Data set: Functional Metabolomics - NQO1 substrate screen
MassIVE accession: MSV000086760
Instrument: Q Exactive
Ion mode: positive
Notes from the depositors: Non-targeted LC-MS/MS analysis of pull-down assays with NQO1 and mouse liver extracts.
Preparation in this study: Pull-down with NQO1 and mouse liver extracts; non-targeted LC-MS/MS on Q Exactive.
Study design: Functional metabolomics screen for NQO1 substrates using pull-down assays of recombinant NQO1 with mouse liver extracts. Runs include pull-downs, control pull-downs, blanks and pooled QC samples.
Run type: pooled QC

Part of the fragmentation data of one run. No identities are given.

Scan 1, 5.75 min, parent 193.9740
58.066 (463), 76.052 (68), 105.041 (63), 111.968 (322), 111.985 (97), 129.977 (75), 130.017 (271), 135.044 (999), 141.970 (211), 149.060 (108), 152.948 (101), 170.960 (75), 170.973 (438), 172.136 (74)

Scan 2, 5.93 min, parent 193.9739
58.066 (313), 62.092 (81), 82.934 (82), 111.968 (456), 111.985 (82), 112.006 (103), 130.017 (312), 135.044 (999), 141.971 (226), 152.948 (145), 165.192 (98), 170.960 (95), 170.973 (383), 176.093 (116)

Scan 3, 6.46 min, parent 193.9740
58.066 (397), 68.912 (46), 81.953 (51), 107.048 (60), 111.968 (350), 111.985 (70), 112.006 (99), 129.979 (54), 130.017 (296), 135.044 (999), 141.971 (237), 149.060 (59), 152.948 (130), 170.973 (237)

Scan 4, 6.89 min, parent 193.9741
58.066 (463), 63.942 (54), 82.934 (55), 111.969 (317), 112.007 (130), 130.017 (240), 135.044 (999), 141.970 (214), 142.978 (121), 152.949 (97), 152.961 (72), 153.090 (70), 170.974 (342), 176.092 (128)

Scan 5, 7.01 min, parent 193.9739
58.066 (322), 78.967 (61), 80.041 (47), 108.961 (65), 111.968 (501), 111.985 (69), 112.006 (118), 124.076 (102), 130.017 (387), 135.044 (999), 141.971 (297), 146.985 (66), 149.059 (141), 152.947 (136), 170.973 (315)

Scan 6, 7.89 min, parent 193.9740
58.066 (357), 76.892 (52), 80.011 (49), 111.968 (332), 111.985 (80), 130.017 (244), 135.044 (999), 139.863 (57), 141.971 (160), 142.979 (83), 149.061 (97), 170.974 (275)

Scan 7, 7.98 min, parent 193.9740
58.066 (251), 64.016 (48), 107.049 (66), 111.968 (240), 112.006 (82), 129.979 (51), 130.017 (248), 135.044 (999), 141.970 (149), 142.978 (80), 149.059 (80), 152.947 (105), 157.828 (58), 170.973 (215), 182.129 (49)

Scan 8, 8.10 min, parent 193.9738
54.043 (42), 58.066 (253), 70.942 (52), 84.011 (58), 89.969 (47), 90.095 (47), 94.127 (51), 106.059 (55), 111.968 (326), 112.007 (112), 130.018 (222), 135.044 (999), 141.971 (96), 148.075 (64), 149.061 (75), 152.948 (104), 170.974 (205), 190.048 (49)

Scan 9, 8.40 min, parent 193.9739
58.066 (358), 78.059 (52), 82.934 (73), 111.969 (367), 112.006 (102), 130.017 (301), 135.044 (999), 141.970 (227), 142.978 (97), 149.060 (71), 152.949 (75), 164.122 (63), 166.108 (67), 170.959 (101), 170.973 (307)

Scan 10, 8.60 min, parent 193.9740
50.002 (41), 58.066 (411), 70.942 (55), 108.962 (49), 111.969 (522), 112.006 (75), 123.845 (50), 124.076 (84), 129.979 (109), 130.017 (215), 135.044 (999), 141.971 (178), 149.060 (68), 152.948 (64), 170.973 (233)

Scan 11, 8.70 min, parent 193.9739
58.066 (233), 70.942 (106), 88.953 (51), 111.968 (999), 112.006 (62), 124.076 (73), 129.020 (44), 129.979 (141), 130.017 (278), 135.044 (828), 141.971 (98), 142.978 (72), 149.060 (64), 152.948 (92), 170.960 (62), 170.973 (233), 176.092 (87)

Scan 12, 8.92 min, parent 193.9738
58.066 (281), 64.016 (47), 70.942 (88), 96.050 (48), 107.049 (61), 111.968 (673), 112.006 (71), 124.075 (56), 129.979 (144), 130.017 (314), 135.044 (999), 141.971 (176), 149.060 (52), 152.947 (104), 153.091 (59), 170.973 (246), 176.153 (73)

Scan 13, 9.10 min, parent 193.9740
58.066 (222), 70.942 (105), 82.934 (53), 108.961 (57), 111.968 (945), 112.006 (93), 124.075 (92), 129.979 (171), 130.017 (192), 135.044 (999), 141.970 (112), 147.958 (55), 149.060 (87), 152.948 (88), 152.963 (66), 166.109 (63), 170.960 (56), 170.973 (223), 176.093 (77), 191.232 (55)

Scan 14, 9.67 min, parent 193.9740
51.044 (52), 58.066 (357), 82.933 (70), 93.899 (60), 111.968 (333), 112.006 (83), 129.979 (75), 130.017 (334), 135.044 (999), 141.971 (127), 142.978 (73), 149.060 (63), 152.948 (126), 170.974 (228), 176.092 (60)

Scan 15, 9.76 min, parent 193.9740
58.066 (299), 59.907 (49), 107.049 (44), 111.969 (296), 111.985 (105), 112.006 (88), 130.017 (277), 135.044 (999), 138.064 (81), 141.971 (132), 149.060 (52), 152.947 (95), 170.973 (153), 176.092 (86)

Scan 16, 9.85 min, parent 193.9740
58.066 (210), 70.942 (76), 111.969 (892), 111.985 (118), 112.007 (133), 129.979 (132), 130.017 (322), 135.044 (999), 141.971 (167), 142.978 (66), 152.949 (67), 154.891 (57), 170.959 (95), 170.973 (232), 176.092 (72)

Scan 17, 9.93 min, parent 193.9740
51.060 (44), 58.066 (257), 59.020 (42), 70.942 (64), 102.022 (53), 111.968 (999), 112.007 (97), 124.076 (86), 129.979 (139), 130.017 (282), 135.044 (808), 141.971 (107), 152.948 (90), 170.960 (69), 170.973 (160), 176.092 (121)

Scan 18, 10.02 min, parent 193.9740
58.066 (292), 70.942 (55), 108.961 (87), 111.968 (585), 112.007 (138), 129.980 (122), 130.017 (287), 135.044 (999), 141.971 (144), 142.979 (92), 149.060 (82), 150.103 (61), 152.948 (165), 153.032 (72), 170.959 (63), 170.973 (210)

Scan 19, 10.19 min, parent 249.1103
84.960 (289), 125.986 (278), 143.997 (225), 176.809 (42), 249.110 (999)

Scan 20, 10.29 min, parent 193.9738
58.066 (149), 70.942 (98), 111.969 (999), 129.979 (173), 130.017 (149), 135.044 (510), 141.970 (45), 149.061 (50), 152.948 (69), 152.995 (43), 170.974 (101)

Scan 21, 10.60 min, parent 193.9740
58.066 (124), 70.942 (70), 108.961 (73), 111.968 (999), 112.006 (54), 129.979 (180), 130.017 (97), 135.044 (391)

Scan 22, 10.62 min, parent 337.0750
64.978 (173), 80.904 (13), 90.976 (20), 200.952 (41), 271.163 (14), 337.074 (999)

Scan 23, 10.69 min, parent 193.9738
58.066 (150), 70.942 (87), 70.958 (45), 108.961 (76), 111.969 (999), 129.979 (155), 130.016 (92), 135.044 (370), 152.994 (68)

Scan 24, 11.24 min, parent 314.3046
95.049 (66), 221.191 (63), 268.097 (999), 279.232 (165), 286.108 (257)

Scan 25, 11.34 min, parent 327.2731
77.006 (497), 95.016 (999), 95.086 (40), 97.101 (61), 118.032 (82), 309.262 (42), 327.277 (358)

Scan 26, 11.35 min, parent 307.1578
90.977 (472), 149.024 (61), 197.012 (98), 198.991 (135), 203.223 (44), 210.992 (87), 213.007 (223), 214.986 (430), 225.044 (76), 229.002 (999), 230.981 (111), 239.058 (149), 241.038 (124), 247.013 (94), 255.055 (233), 257.033 (355), 257.243 (49), 267.091 (98), 283.085 (117), 307.158 (500)

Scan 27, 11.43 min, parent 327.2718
77.006 (431), 89.060 (43), 95.016 (999), 97.101 (47), 118.032 (105), 309.262 (43), 327.272 (429)

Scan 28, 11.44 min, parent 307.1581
90.977 (302), 197.012 (131), 198.991 (64), 210.991 (96), 213.007 (270), 214.986 (464), 225.045 (121), 229.002 (999), 229.024 (63), 230.982 (157), 232.997 (68), 239.023 (63), 239.060 (174), 241.039 (105), 247.013 (71), 252.021 (42), 255.053 (272), 257.032 (321), 267.091 (87), 283.086 (111), 307.158 (622)

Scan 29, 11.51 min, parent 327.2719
77.006 (487), 95.016 (999), 118.032 (119), 309.261 (50), 327.272 (539)

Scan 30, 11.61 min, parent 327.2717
77.006 (417), 95.016 (999), 95.086 (41), 118.032 (149), 309.261 (53), 327.273 (297)

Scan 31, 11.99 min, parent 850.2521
73.047 (692), 91.058 (602), 114.074 (105), 149.045 (211), 167.056 (172), 223.064 (315), 225.043 (182), 239.096 (54), 268.979 (82), 281.051 (197), 285.011 (494), 297.084 (51), 299.062 (508), 341.020 (101), 355.071 (999), 355.112 (61), 359.030 (361), 371.102 (220), 429.090 (104), 473.081 (42)

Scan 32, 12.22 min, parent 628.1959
73.047 (645), 91.057 (530), 114.074 (76), 149.045 (136), 167.056 (109), 223.064 (595), 225.043 (316), 227.023 (62), 268.978 (96), 281.052 (131), 285.010 (624), 297.082 (90), 299.062 (400), 355.070 (999), 359.029 (172), 371.102 (347), 429.089 (49)

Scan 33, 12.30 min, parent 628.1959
73.047 (667), 91.058 (508), 114.073 (102), 149.045 (113), 167.055 (156), 223.064 (589), 225.043 (257), 268.979 (67), 281.052 (148), 285.010 (519), 297.083 (77), 299.063 (413), 303.018 (52), 355.028 (51), 355.071 (999), 359.029 (169), 371.102 (295), 373.081 (81), 385.371 (42), 429.089 (48)

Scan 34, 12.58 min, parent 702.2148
73.047 (883), 90.977 (113), 91.058 (867), 114.073 (97), 149.045 (260), 158.964 (137), 167.056 (275), 223.064 (617), 225.043 (351), 226.952 (247), 227.023 (83), 239.096 (47), 268.978 (107), 281.052 (174), 285.010 (692), 297.083 (122), 299.062 (716), 324.988 (46), 341.020 (100), 355.071 (999), 359.029 (437), 371.102 (332), 373.081 (54), 429.090 (246), 445.119 (67)

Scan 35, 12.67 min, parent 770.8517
90.977 (496), 158.964 (545), 226.952 (999), 362.927 (120), 430.916 (48)

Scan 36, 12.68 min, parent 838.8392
90.977 (333), 158.964 (488), 226.952 (999), 362.927 (154), 430.914 (89)

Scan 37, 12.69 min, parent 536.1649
73.047 (132), 91.058 (129), 149.045 (299), 167.056 (250), 221.085 (75), 223.064 (72), 225.043 (52), 239.095 (79), 281.051 (299), 283.031 (55), 299.062 (999), 344.977 (77), 359.029 (71), 415.036 (87)

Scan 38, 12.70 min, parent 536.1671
73.047 (165), 91.058 (105), 149.045 (350), 167.056 (275), 221.085 (62), 223.064 (57), 225.043 (49), 239.095 (96), 281.051 (296), 283.030 (44), 299.062 (999), 344.978 (127), 359.029 (54), 415.036 (60)

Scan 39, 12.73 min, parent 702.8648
90.977 (545), 158.964 (603), 226.952 (999), 362.927 (127)

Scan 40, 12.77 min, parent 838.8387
90.977 (390), 158.964 (585), 226.952 (999), 362.926 (117), 430.913 (69)
